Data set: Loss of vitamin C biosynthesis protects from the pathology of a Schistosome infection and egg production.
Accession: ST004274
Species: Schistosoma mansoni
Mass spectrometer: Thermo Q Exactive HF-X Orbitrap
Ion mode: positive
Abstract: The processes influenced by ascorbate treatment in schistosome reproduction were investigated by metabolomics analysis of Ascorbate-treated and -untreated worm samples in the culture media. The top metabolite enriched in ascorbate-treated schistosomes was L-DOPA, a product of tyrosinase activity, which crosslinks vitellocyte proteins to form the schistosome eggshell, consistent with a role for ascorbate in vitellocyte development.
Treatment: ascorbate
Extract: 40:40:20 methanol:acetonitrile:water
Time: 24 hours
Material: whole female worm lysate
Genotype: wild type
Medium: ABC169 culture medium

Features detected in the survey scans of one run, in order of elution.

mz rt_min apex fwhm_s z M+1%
104.992 12.25 4.8e4 8 - -
246.181 12.27 2.8e5 20 - -
95.085 12.27 1.1e5 30 - -
194.154 12.27 9.8e4 21 - -
132.065 12.27 9.0e4 15 - -
382.043 12.27 8.9e4 9 - -
206.077 12.27 8.2e4 11 - -
189.073 12.27 8.2e4 13 - -
89.079 12.27 8.0e4 22 - -
266.161 12.29 1.2e5 21 - -
502.998 12.29 9.1e4 6 - -
211.107 12.29 7.3e4 10 - -
118.065 12.33 1.1e5 6 - -
202.180 12.33 7.6e4 7 - -
161.079 12.35 2.6e5 20 - -
213.123 12.35 8.0e4 6 - -
248.058 12.37 1.1e5 103 - -
202.107 12.37 6.0e4 11 - -
468.854 12.39 9.8e4 8 - -
248.169 12.39 8.3e4 11 - -
140.002 12.41 1.0e5 16 - -
175.114 12.42 7.7e5 10 - -
175.112 12.42 3.6e5 22 - -
347.334 12.42 6.1e4 11 - -
255.097 12.44 4.9e5 20 - -
169.133 12.44 2.5e5 75 - -
175.099 12.44 1.6e5 10 - -
170.128 12.46 2.1e5 63 - -
117.074 12.46 1.7e5 32 - -
213.094 12.46 9.0e4 36 - -
331.044 12.46 8.2e4 9 - -
284.221 12.46 7.5e4 15 - -
168.068 12.46 6.6e4 17 - -
114.102 12.48 1.8e5 20 - -
373.097 12.48 1.1e5 46 - -
197.016 12.48 9.2e4 14 - -
158.081 12.48 7.7e4 5 - -
176.116 12.50 1.1e6 24 - -
372.100 12.50 1.5e5 47 - -
300.470 12.50 1.0e5 55 - -
125.107 12.50 9.8e4 13 - -
141.065 12.50 8.4e4 9 - -
130.097 12.52 1.8e6 21 - -
246.206 12.52 2.1e5 26 - -
224.128 12.52 1.6e5 28 - -
370.294 12.52 1.6e5 20 - -
129.065 12.52 1.5e5 48 - -
106.050 12.52 1.0e5 24 - -
173.222 12.52 8.7e4 14 - -
195.122 12.52 8.4e4 13 - -
197.100 12.54 9.7e5 20 - -
225.407 12.54 1.8e5 17 - -
146.980 12.54 1.4e5 16 - -
100.075 12.54 1.3e5 52 - -
403.179 12.54 1.1e5 31 - -
114.073 12.54 9.9e4 69 - -
100.112 12.54 7.8e4 14 - -
175.123 12.56 1.8e6 14 - -
386.205 12.56 1.7e6 20 1 14
175.161 12.56 1.0e6 8 - -
219.082 12.56 3.9e5 16 - -
148.096 12.56 8.7e4 24 - -
158.092 12.58 1.3e6 25 - -
70.065 12.58 4.0e5 29 - -
212.101 12.58 1.7e5 24 - -
208.169 12.58 1.5e5 39 - -
110.060 12.58 1.3e5 36 - -
101.071 12.58 1.2e5 46 - -
143.039 12.58 8.1e4 10 - -
213.094 12.58 7.7e4 6 - -
382.043 12.58 6.6e4 11 - -
77.865 12.58 5.9e4 7 - -
175.125 12.60 8.7e5 8 - -
213.074 12.60 1.9e5 23 - -
113.090 12.60 1.1e5 49 - -
151.096 12.60 8.6e4 8 - -
175.123 12.62 1.7e6 18 - -
175.162 12.62 9.3e5 13 - -
175.077 12.62 8.7e5 6 1 10
429.087 12.62 5.1e5 149 - -
235.056 12.62 2.0e5 15 - -
509.021 12.62 1.5e5 11 - -
167.048 12.62 8.3e4 11 - -
145.008 12.62 7.5e4 39 - -
166.051 12.62 7.2e4 20 - -
149.023 12.63 5.4e5 163 - -
419.314 12.63 1.7e5 31 - -
195.087 12.63 1.5e5 17 - -
177.047 12.63 7.8e4 11 - -
138.055 12.63 7.1e4 8 - -
171.149 12.65 1.3e6 375 1 10
175.161 12.65 7.6e5 14 - -
175.126 12.65 4.4e5 23 - -
177.102 12.65 3.5e5 51 - -
175.103 12.65 3.1e5 18 - -
355.085 12.65 1.7e5 20 - -
431.084 12.65 1.4e5 10 - -
175.731 12.65 1.2e5 15 - -
98.060 12.65 1.1e5 56 - -
225.042 12.65 1.0e5 62 - -
